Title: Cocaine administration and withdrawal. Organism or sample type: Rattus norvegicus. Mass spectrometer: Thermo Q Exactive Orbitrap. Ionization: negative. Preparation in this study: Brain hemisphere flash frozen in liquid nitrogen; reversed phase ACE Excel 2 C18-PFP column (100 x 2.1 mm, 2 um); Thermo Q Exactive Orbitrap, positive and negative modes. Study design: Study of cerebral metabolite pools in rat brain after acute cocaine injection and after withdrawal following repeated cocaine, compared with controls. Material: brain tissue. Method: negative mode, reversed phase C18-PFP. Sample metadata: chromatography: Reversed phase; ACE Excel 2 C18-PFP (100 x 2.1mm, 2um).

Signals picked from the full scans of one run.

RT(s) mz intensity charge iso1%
348 827.4 7.4e3 - -
348 820.4 7.3e3 - -
348 451.6 6.5e3 - -
348 515.1 3.0e4 - -
348 729.9 2.8e4 - -
348 836.6 2.6e4 - -
348 644.3 2.2e4 - -
348 798.2 1.3e4 - -
348 976.3 1.2e4 - -
348 967.5 1.1e4 - -
348 687.5 1.0e4 - -
348 824.3 8.1e3 - -
348 961.4 8.0e3 - -
348 462.3 7.7e3 - -
348 487.2 6.8e3 - -
348 800.7 6.4e3 - -
348 115.0 1.9e4 - -
348 665.9 1.9e4 1 51
348 398.3 1.2e4 - -
348 414.9 1.2e4 - -
348 228.6 1.1e4 - -
348 353.4 1.1e4 - -
348 611.5 9.7e3 - -
348 642.8 8.4e3 - -
348 733.0 7.3e3 - -
348 801.8 7.0e3 - -
349 326.9 5.3e4 - -
349 630.0 2.7e4 - -
349 368.3 2.6e4 - -
349 703.1 2.1e4 1 70
349 568.1 1.9e4 - -
349 909.2 1.7e4 - -
349 466.3 1.3e4 - -
349 714.6 1.1e4 - -
349 381.3 1.1e4 - -
349 745.5 1.0e4 - -
349 963.2 9.3e3 - -
349 380.3 9.0e3 - -
349 698.5 8.7e3 - -
349 379.3 7.2e3 - -
349 370.2 4.0e4 - -
349 630.7 3.0e4 - -
349 569.3 2.9e4 - -
349 371.3 2.6e4 - -
349 632.6 2.6e4 - -
349 884.1 2.4e4 - -
349 635.7 1.8e4 - -
349 826.6 1.6e4 - -
349 348.3 1.6e4 - -
349 399.1 1.3e4 - -
349 943.1 1.1e4 1 89
349 709.5 1.1e4 - -
349 985.2 1.1e4 1 77
349 715.5 8.9e3 - -
349 423.4 8.5e3 - -
349 974.7 8.3e3 - -
349 743.7 7.4e3 - -
349 844.5 7.1e3 - -
349 179.2 6.0e3 - -
349 616.6 5.9e3 - -
349 425.1 5.8e3 - -
350 556.1 4.0e4 1 29
350 702.7 2.0e4 - -
350 851.5 1.4e4 - -
350 932.0 1.3e4 - -
350 993.2 1.3e4 - -
350 791.6 1.2e4 - -
350 684.6 1.1e4 - -
350 443.2 1.0e4 - -
350 571.1 9.9e3 - -
350 686.3 9.8e3 - -
350 986.8 9.2e3 - -
350 600.6 8.5e3 - -
350 690.5 8.3e3 - -
350 679.7 8.2e3 - -
350 787.6 7.7e3 - -
350 920.8 7.7e3 - -
350 962.2 7.2e3 - -
350 893.4 6.2e3 - -
350 799.0 6.0e3 - -
350 990.3 5.8e3 - -
350 846.7 4.3e4 - -
350 899.5 2.9e4 - -
350 978.6 2.9e4 1 87
350 916.7 2.1e4 - -
350 911.8 1.9e4 - -
350 836.0 1.7e4 - -
350 796.6 1.6e4 - -
350 938.5 1.5e4 1 63
350 341.4 1.4e4 - -
350 946.0 1.4e4 - -
350 706.3 1.1e4 - -
350 906.2 1.0e4 - -
350 969.4 8.7e3 - -
350 803.6 6.1e3 - -
350 223.2 6.1e3 - -
350 442.5 6.1e3 - -
351 895.2 4.9e4 - -
351 956.8 3.5e4 - -
351 882.4 1.2e4 - -
351 942.1 1.2e4 - -
351 897.1 2.7e4 - -
351 924.1 1.3e4 - -
351 960.9 1.2e4 - -
351 976.1 1.1e4 1 88
351 994.2 9.9e3 - -
351 762.3 6.7e3 - -
351 766.6 6.1e3 - -
351 438.4 5.9e3 - -
351 849.4 4.1e4 - -
351 836.9 2.0e4 - -
351 953.7 1.7e4 - -
351 856.6 1.3e4 - -
351 918.3 1.1e4 - -
351 948.1 1.1e4 - -
351 932.5 1.1e4 - -
351 228.9 8.2e3 - -
351 251.0 6.6e3 - -
352 903.2 3.9e4 - -
352 864.3 3.0e4 - -
352 905.3 1.9e4 - -
352 911.3 1.9e4 - -
352 980.3 1.8e4 1 86
352 265.3 1.3e4 - -
352 402.1 1.2e4 - -
352 818.2 8.9e3 - -
352 951.2 8.2e3 - -
352 923.0 8.2e3 - -
352 618.8 6.7e3 - -
352 999.0 5.9e3 - -
352 792.7 5.7e3 - -
352 868.8 2.6e4 - -
352 910.2 1.8e4 - -
352 834.7 1.8e4 - -
352 919.3 1.3e4 - -
352 720.7 1.2e4 - -
352 628.0 1.1e4 - -
352 395.6 1.1e4 - -
352 656.9 1.1e4 - -
352 964.0 1.0e4 - -
352 881.2 8.6e3 - -
352 984.0 8.3e3 - -
352 824.6 7.9e3 - -
352 880.2 6.8e3 - -
352 779.5 6.0e3 - -
352 857.3 3.1e4 - -
352 913.3 2.3e4 - -
352 325.3 2.2e4 - -
352 658.9 2.1e4 - -
352 870.4 1.8e4 - -
352 492.5 1.5e4 - -
352 643.2 1.5e4 - -
352 795.5 1.5e4 - -
352 685.6 1.4e4 - -
352 894.0 1.2e4 - -
352 986.4 9.3e3 - -
352 855.6 8.9e3 - -
352 387.4 8.3e3 - -
352 949.2 7.3e3 - -
352 733.5 6.0e3 - -
352 741.7 5.7e3 - -
352 756.4 5.5e3 - -
353 606.1 4.9e4 1 35
353 620.0 3.9e4 - -
353 916.2 2.5e4 - -
353 936.2 2.4e4 1 63
353 929.4 2.4e4 - -
353 908.8 1.7e4 - -
353 871.1 1.7e4 - -
353 952.7 1.6e4 - -
353 786.5 1.4e4 1 57
353 742.7 1.3e4 - -
353 441.4 9.6e3 - -
353 669.2 9.4e3 - -
353 685.2 8.9e3 - -
353 941.7 8.0e3 - -
353 808.2 7.7e3 - -
353 710.6 7.7e3 - -
353 369.5 5.1e4 - -
353 891.2 3.1e4 1 36
353 898.3 2.5e4 - -
353 631.7 2.4e4 - -
353 688.6 2.3e4 - -
353 822.1 1.9e4 - -
353 730.8 1.8e4 - -
353 667.4 1.7e4 1 48
353 758.9 1.6e4 - -
353 388.6 1.6e4 - -
353 462.4 1.6e4 - -
353 790.6 1.4e4 - -
353 853.7 1.3e4 - -
353 950.4 1.2e4 - -
353 906.3 1.1e4 - -
353 752.8 1.1e4 - -
353 715.0 9.0e3 - -
353 995.0 8.9e3 - -
353 565.7 8.0e3 - -
353 716.7 7.6e3 - -
353 814.5 7.4e3 - -
353 708.4 6.7e3 - -
